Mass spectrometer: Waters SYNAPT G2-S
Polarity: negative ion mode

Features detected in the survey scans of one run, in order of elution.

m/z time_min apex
308.8884 3.76 1.8e2
316.8940 3.76 1.5e2
345.8172 3.76 1.2e2
407.8455 3.76 8.6e1
509.8054 3.76 8.1e1
172.8830 3.76 7.6e1
175.9583 3.78 2.3e2
208.9880 3.78 1.8e2
475.8323 3.78 1.6e2
247.8512 3.78 1.5e2
254.9250 3.78 1.5e2
229.8743 3.78 1.5e2
268.8661 3.78 1.4e2
245.8966 3.78 1.3e2
230.9526 3.78 8.0e1
397.7973 3.80 1.7e2
323.8552 3.80 1.3e2
300.9079 3.80 1.2e2
556.7443 3.80 1.2e2
120.9441 3.80 1.2e2
159.9793 3.80 8.3e1
201.8772 3.80 5.5e1
281.8501 3.82 2.0e2
211.9069 3.82 1.7e2
394.8250 3.82 1.0e2
188.9238 3.82 9.6e1
183.9115 3.82 8.9e1
172.8801 3.82 8.4e1
328.8589 3.83 1.6e2
178.9779 3.83 1.4e2
434.8664 3.83 1.3e2
263.8383 3.83 1.3e2
278.8497 3.83 1.2e2
155.9511 3.83 1.1e2
390.8899 3.83 1.1e2
236.9105 3.83 9.5e1
248.9592 3.83 9.5e1
272.8303 3.83 6.5e1
244.8813 3.85 2.6e2
238.8808 3.85 1.8e2
